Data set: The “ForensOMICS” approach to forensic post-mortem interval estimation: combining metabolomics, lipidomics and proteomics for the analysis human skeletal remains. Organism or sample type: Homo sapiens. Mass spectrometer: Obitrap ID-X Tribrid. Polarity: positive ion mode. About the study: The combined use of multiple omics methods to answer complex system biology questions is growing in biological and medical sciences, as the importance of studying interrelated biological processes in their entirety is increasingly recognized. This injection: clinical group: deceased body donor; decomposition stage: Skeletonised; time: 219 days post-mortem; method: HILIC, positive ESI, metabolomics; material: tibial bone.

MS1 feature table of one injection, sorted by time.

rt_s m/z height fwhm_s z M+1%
100 800.6441 4.8e5 3 1 39
100 814.6227 3.1e5 5 1 52
100 770.5971 3.0e5 3 1 58
100 844.6705 2.9e5 3 1 47
100 538.4668 1.5e6 4 1 33
100 433.3883 4.7e5 4 - -
100 463.1303 3.2e5 4 1 32
100 403.2325 2.8e5 4 - -
100 674.4614 2.6e5 4 1 54
100 858.6489 2.6e5 4 1 49
101 582.4929 1.6e6 4 1 34
101 494.4410 1.4e6 4 1 33
101 626.5189 1.2e6 4 1 45
101 375.3469 1.2e6 4 1 20
101 670.5451 8.0e5 5 1 40
101 419.3729 7.4e5 5 1 21
101 450.4149 7.4e5 4 1 25
101 361.3309 7.1e5 4 1 22
101 420.4046 6.1e5 4 1 24
101 361.2217 4.8e5 4 - -
101 422.3839 4.6e5 6 1 23
101 510.4356 4.5e5 6 1 32
101 714.5712 4.4e5 5 1 37
101 526.3941 3.8e5 8 - -
101 403.3779 3.5e5 4 1 28
101 830.6173 3.2e5 4 1 48
101 902.6748 2.8e5 4 1 59
101 447.4040 2.7e5 4 - -
102 464.4303 9.3e5 5 1 35
102 405.3572 3.7e5 4 - -
102 270.2786 3.0e5 3 - -
102 508.4563 1.4e6 6 1 40
102 338.3410 8.4e5 4 1 31
102 126.0546 7.6e5 18 - -
102 392.3735 5.4e5 5 1 23
102 228.1953 3.3e5 4 - -
103 502.3157 7.2e6 3 1 31
103 485.2891 6.8e6 4 1 32
103 267.1714 4.1e6 4 1 13
103 543.3419 3.3e6 5 1 33
103 211.1089 1.3e6 4 1 8
103 651.4717 1.1e6 3 1 37
103 436.3992 1.1e6 5 1 33
103 173.4595 7.6e5 5 - -
103 614.4456 6.4e5 4 2 100
103 466.4096 5.8e5 6 1 35
103 592.4330 5.6e5 5 2 59
103 570.4198 5.2e5 5 2 55
103 669.4823 5.0e5 4 1 51
103 155.0464 4.7e5 4 - -
103 556.4042 4.2e5 5 2 62
103 548.4068 3.9e5 4 2 70
103 636.4590 3.9e5 5 2 112
103 680.9872 3.5e5 5 - -
103 337.2002 2.9e5 4 - -
103 507.2709 2.7e5 4 1 32
103 494.8109 2.6e5 4 - -
103 530.3466 3.1e6 5 1 31
103 552.4824 1.7e6 8 1 35
103 480.4253 1.5e6 7 1 33
103 658.4725 4.7e5 5 2 69
103 600.4307 3.6e5 5 2 51
103 347.3153 3.0e5 5 - -
103 534.3910 2.8e5 6 2 80
103 327.0075 2.7e5 4 - -
104 596.5085 2.9e6 5 1 38
104 524.4512 2.0e6 7 1 29
104 354.3363 7.6e5 5 1 27
104 702.4986 4.2e5 5 2 70
104 724.5120 4.0e5 5 2 80
104 622.4433 3.3e5 5 2 71
104 578.4164 3.2e5 6 2 71
104 644.4579 3.0e5 9 2 76
104 412.3896 2.5e5 5 - -
104 364.3419 3.5e5 6 - -
104 370.2953 3.5e5 5 - -
105 640.5349 3.8e6 5 1 38
105 568.4773 2.5e6 5 1 36
105 394.3526 1.9e6 4 1 20
105 333.2994 1.3e6 5 1 18
105 319.2837 1.2e6 4 1 19
105 350.3262 1.2e6 4 1 20
105 377.3262 1.1e6 4 1 22
105 305.2681 1.1e6 4 1 18
105 336.3103 8.8e5 4 1 17
105 452.3943 7.1e5 5 1 26
105 363.3103 6.7e5 4 - -
105 496.4204 6.5e5 4 1 28
105 336.3254 5.9e5 6 1 25
105 408.3682 4.6e5 5 - -
105 746.5252 3.6e5 5 2 50
105 378.3578 2.8e5 7 1 21
105 414.3212 2.7e5 5 - -
106 728.5874 7.1e6 4 1 44
106 684.5610 5.6e6 4 1 44
106 612.5036 3.4e6 4 1 37
106 438.3786 2.8e6 4 1 25
106 380.3372 9.8e5 4 1 24
106 151.0962 5.8e5 5 - -
106 540.4463 5.4e5 5 - -
106 322.2946 5.2e5 4 1 19
106 864.5242 2.9e5 4 1 72
106 458.3477 2.6e5 4 - -
106 816.6393 1.2e7 3 1 46
106 772.6132 9.1e6 4 1 44
106 700.5560 5.8e6 3 1 43
106 656.5299 4.3e6 4 1 41
106 482.4047 3.2e6 4 1 27
106 291.2525 1.8e6 4 1 16
106 468.3890 1.7e6 4 1 25
106 424.3633 1.4e6 4 1 23
106 307.2474 7.8e5 4 1 18
106 308.2790 7.2e5 4 1 20
106 584.4721 6.0e5 4 1 34
106 277.1277 5.0e5 3 - -
106 157.0492 4.5e5 4 - -
106 908.5508 4.2e5 3 1 50
106 628.3836 3.9e5 4 1 44
106 328.3205 3.6e5 3 - -
106 203.0911 3.3e5 4 - -
106 444.3321 2.9e5 3 - -
106 502.3738 2.8e5 4 1 46
106 540.4099 2.7e5 4 - -
106 321.2418 2.7e5 4 - -
107 904.6913 1.6e7 4 1 49
107 860.6652 1.6e7 4 1 46
107 788.6081 8.4e6 4 1 44
107 744.5822 8.0e6 4 1 39
107 526.4307 3.5e6 4 1 28
107 570.4566 2.9e6 4 1 34
107 249.2055 2.1e6 3 1 15
107 512.4149 1.8e6 3 1 40
107 716.4359 9.1e5 4 1 40
107 672.4100 7.3e5 3 1 38
107 672.5246 5.0e5 4 - -
107 546.3992 4.5e5 4 - -
107 952.5771 4.5e5 4 1 66
107 628.4984 4.4e5 4 1 40
107 173.1532 3.9e5 4 - -
107 996.6034 3.9e5 3 1 78
107 277.2368 2.9e5 2 - -
107 291.2161 2.8e5 3 - -
107 532.3839 2.8e5 3 - -
107 628.4630 2.7e5 3 - -
108 483.3760 1.7e7 3 2 50
108 614.4826 2.8e6 3 1 30
108 556.4409 1.7e6 4 1 22
108 474.8628 1.3e6 3 2 54
108 551.3443 5.8e5 5 2 62
108 634.4515 5.4e5 3 - -
108 158.1536 3.8e5 3 - -
108 590.4256 3.5e5 5 1 52
108 452.3579 3.3e5 5 - -
108 541.4170 2.8e5 3 - -
108 548.7270 2.8e5 5 - -
109 527.4018 4.4e7 4 2 59
109 505.3891 3.5e7 4 2 60
109 948.7176 1.3e7 4 1 53
109 992.7438 1.2e7 3 1 56
109 876.6599 9.9e6 4 1 47
109 832.6341 9.0e6 4 1 43
109 469.3603 8.8e6 3 2 48
109 658.5089 2.0e6 4 1 37
109 600.4671 1.6e6 4 1 26
109 702.5351 1.6e6 4 1 35
109 848.5137 1.5e6 4 1 45
109 496.8760 1.3e6 4 2 56
109 804.4879 1.3e6 4 1 53
109 644.4934 1.1e6 4 1 36
109 518.8885 9.3e5 3 2 53
109 760.4618 8.5e5 4 1 54
109 678.4775 5.2e5 4 - -
109 716.5509 3.4e5 4 - -
109 563.4309 3.1e5 2 - -
109 256.2265 3.0e5 2 - -
109 217.1616 2.7e5 5 - -
109 920.6863 9.4e6 4 1 52
109 964.7129 7.7e6 4 1 61
109 540.9016 7.7e5 3 2 45
109 573.3568 6.8e5 3 2 70
109 722.5042 5.5e5 4 - -
109 585.4437 4.2e5 3 - -
109 804.6030 3.1e5 4 - -
109 491.3735 1.9e7 4 2 55
109 395.3630 2.9e6 4 1 26
109 746.5613 9.5e5 4 1 48
109 453.4160 7.6e5 4 - -
109 460.8471 7.4e5 4 2 58
109 607.4565 4.0e5 2 - -
110 593.4411 9.4e7 3 2 68
110 571.4279 8.1e7 3 2 63
110 549.4149 5.9e7 4 2 62
110 535.3994 4.0e7 3 2 62
110 513.3862 3.3e7 3 2 60
110 482.8604 1.6e6 3 - -
110 892.5395 1.4e6 4 1 70
110 790.5871 1.1e6 3 - -
110 504.8735 1.1e6 3 - -
110 499.3137 1.0e6 3 2 54
110 617.8852 9.5e5 3 - -
110 732.5455 8.5e5 3 1 30
110 568.3472 8.3e5 2 - -
110 595.3703 8.3e5 4 2 100
110 562.9144 8.2e5 3 - -
110 629.4693 7.6e5 3 2 55
110 617.3833 7.3e5 4 - -
110 293.1952 7.0e5 4 - -
110 477.3583 5.2e5 4 - -
110 848.6283 4.9e5 4 - -
110 810.5562 4.4e5 3 - -
110 482.3682 3.3e5 3 - -
110 279.2159 3.1e5 4 - -
110 101.0595 2.8e5 4 - -
110 564.4203 2.6e5 4 - -
110 235.1900 2.6e5 3 - -
111 615.4541 8.9e7 3 2 72
111 557.4122 3.7e7 3 2 67
111 228.1953 3.3e6 4 1 17
111 936.5664 1.4e6 4 1 60
111 980.5931 1.2e6 3 1 43
111 612.3731 9.2e5 3 - -
111 688.5194 8.5e5 4 - -
111 272.2004 7.0e5 3 - -
111 639.3969 6.7e5 3 2 108
111 834.6125 5.2e5 2 - -
111 766.5299 5.0e5 4 - -
111 358.2409 5.0e5 3 - -
111 548.9008 3.7e5 3 - -
111 211.1688 2.9e5 3 - -
111 193.1584 2.9e5 4 - -
111 637.4674 8.5e7 3 2 71
111 659.4805 8.5e7 3 2 68
111 579.4254 4.2e7 3 2 62
111 521.3266 1.9e6 3 2 60
111 700.4258 1.5e6 3 1 35
111 656.3998 1.3e6 3 1 43
111 344.2252 1.2e6 4 1 29
111 606.9412 8.0e5 5 - -
111 584.9281 6.2e5 3 - -
111 673.4956 6.2e5 3 2 76
111 499.3709 5.3e5 4 - -
111 526.8867 4.9e5 3 - -
111 695.5085 4.0e5 2 - -
111 661.4097 3.9e5 4 - -
111 854.5810 3.4e5 2 - -
111 159.3657 2.7e5 2 - -
112 681.4934 7.0e7 3 2 73
112 601.4387 3.9e7 3 2 67
112 543.3394 1.8e6 3 2 64
112 437.3736 1.3e6 4 - -
112 330.2093 9.2e5 3 - -
112 521.3839 7.3e5 2 2 41
112 628.9533 6.6e5 4 - -
112 650.9679 6.0e5 3 - -
112 717.5181 3.6e5 3 2 66
112 776.5716 3.6e5 3 - -
112 543.8989 3.6e5 3 - -
112 623.4516 4.2e7 3 2 65
112 744.4523 1.5e6 3 - -
112 587.3655 1.4e6 3 1 48
112 214.1799 2.6e5 6 - -
113 703.5066 7.1e7 3 2 80
113 725.5196 6.8e7 3 2 74
113 645.4648 4.5e7 3 2 77
113 667.4778 4.1e7 3 2 73
113 173.4624 2.6e6 4 - -
113 565.3524 2.3e6 3 2 49
113 587.8669 1.7e6 3 2 40
113 788.4779 1.6e6 3 1 70
113 609.3784 1.1e6 4 2 85
113 587.4228 9.2e5 3 2 56
113 262.0625 8.3e5 3 - -
113 565.4098 7.6e5 3 2 104
113 739.5357 5.8e5 2 - -
113 739.0199 5.2e5 4 - -
113 614.9407 5.2e5 4 - -
113 658.9663 4.5e5 3 - -
113 424.3627 4.1e5 2 - -
113 672.9798 4.1e5 2 - -
113 717.0064 3.8e5 3 - -
113 747.5325 4.5e7 4 2 89
113 689.4907 2.7e7 3 2 76
113 519.0417 2.8e6 4 3 66
113 832.5036 1.3e6 4 1 51
113 631.3914 8.9e5 3 2 79
114 769.5452 2.8e7 4 2 86
114 711.5038 2.1e7 4 2 72
114 533.7171 1.0e7 5 3 86
114 876.5293 1.1e6 4 - -
114 609.4356 7.5e5 3 - -
114 244.1692 6.0e5 3 - -
114 207.1587 4.3e5 3 - -
114 791.5584 1.8e7 3 2 79
114 733.5169 1.6e7 4 2 83
114 548.3924 1.1e7 4 3 83
114 469.2953 1.1e6 4 2 75
114 653.4045 7.3e5 3 2 61
114 920.5552 7.0e5 3 1 44
115 755.5297 1.4e7 3 2 93
115 563.0676 1.2e7 4 3 98
115 813.5713 1.1e7 5 2 89
115 524.3733 4.7e6 4 3 85
115 491.3084 1.4e6 3 2 60
115 542.7159 7.3e5 2 - -
115 653.4619 5.9e5 2 - -
115 675.9195 5.0e5 3 - -
115 964.5822 4.9e5 3 - -
115 631.9507 3.6e5 3 - -
115 518.6972 3.2e5 3 - -
116 777.5426 1.1e7 3 2 84
116 577.7429 1.1e7 4 3 95
116 835.5843 9.2e6 3 2 96
116 799.5556 8.5e6 3 2 82
116 857.5970 7.4e6 4 2 104
116 879.6101 6.1e6 3 2 89
116 509.6979 1.2e6 5 3 87
116 697.4877 4.2e5 3 2 68
116 719.5005 3.6e5 3 2 110
116 719.4433 3.0e5 2 - -
116 455.3841 2.8e5 4 - -
116 592.4183 9.8e6 3 3 92
116 539.0487 7.5e6 3 3 66
116 553.7239 6.7e6 3 3 91
116 821.5688 4.8e6 4 2 97
116 901.6231 4.0e6 4 2 93
116 843.5815 3.7e6 4 2 91
116 923.6365 2.5e6 5 2 105
116 535.3343 2.1e6 3 2 66
116 513.3211 1.9e6 4 2 66
116 572.4024 3.9e5 3 - -
117 607.0938 9.0e6 4 3 86
117 568.3992 8.0e6 4 3 86
117 621.7691 7.7e6 4 3 105
117 583.0746 7.3e6 3 3 72
117 597.7501 5.7e6 4 3 83
117 651.1198 5.1e6 3 3 111
117 636.4446 4.6e6 4 3 124
117 173.4595 2.5e6 3 - -
117 865.5946 2.4e6 5 2 97
117 887.6076 2.4e6 5 2 82
117 557.3471 2.1e6 4 2 63
117 945.6500 1.9e6 5 2 126
117 579.3602 1.6e6 3 2 112
117 967.6631 1.5e6 5 1 60
117 543.0533 6.1e5 2 - -
117 309.2265 6.0e5 3 - -
117 548.0489 5.6e5 3 - -
117 697.4310 4.4e5 5 - -
117 754.5233 3.8e5 5 - -
117 490.1962 3.6e5 3 - -
117 969.1675 3.5e5 4 - -
117 505.8910 3.4e5 2 - -
117 612.4252 4.3e6 3 3 82
117 665.7956 3.1e6 4 3 76
117 627.1007 2.6e6 4 3 95
117 251.1847 2.6e6 3 1 14
117 680.4711 2.3e6 3 3 105
117 909.6208 1.8e6 5 - -
117 601.3734 1.3e6 3 2 57
117 227.1637 4.5e5 4 - -
117 623.8881 4.0e5 5 2 99
117 911.1257 2.8e5 5 - -
118 226.1797 3.7e6 3 1 16
118 641.7762 1.8e6 5 3 120
118 656.4517 1.6e6 4 3 124
118 695.1463 1.4e6 4 3 118
118 989.6758 1.3e6 5 2 81
118 932.1356 1.3e6 5 - -
118 623.3865 1.1e6 3 1 35
118 244.1902 1.1e6 3 - -
118 671.1271 1.1e6 3 3 140
118 645.3995 1.0e6 3 1 31
118 709.8215 8.9e5 5 3 130
118 954.1491 8.0e5 4 - -
118 975.6601 7.7e5 4 2 125
118 739.1724 7.5e5 2 3 129
118 173.4638 7.1e5 5 - -
118 724.4973 6.6e5 3 3 98
118 932.6372 6.5e5 5 - -
118 667.4126 6.4e5 3 1 42
118 728.4417 6.4e5 3 - -
118 700.4772 4.9e5 3 - -
118 216.1954 4.0e5 2 - -
118 640.3899 3.8e5 3 - -
118 245.1278 3.8e5 4 - -
118 559.3889 3.6e5 2 - -
118 139.0863 3.4e5 2 - -
118 209.1533 2.8e5 6 - -
119 685.8024 9.0e5 3 3 129
119 684.4153 5.4e5 3 - -
119 419.3368 4.6e5 3 - -
119 715.1535 3.7e5 3 3 124
119 689.4246 3.5e5 3 2 106
119 417.2646 3.3e5 2 - -
120 326.3776 7.1e6 2 1 23
120 304.2994 2.9e6 3 1 22
120 910.1225 1.5e6 5 2 57
120 931.6338 1.1e6 5 - -
120 968.1646 1.1e6 5 - -
120 332.3306 9.6e5 3 - -
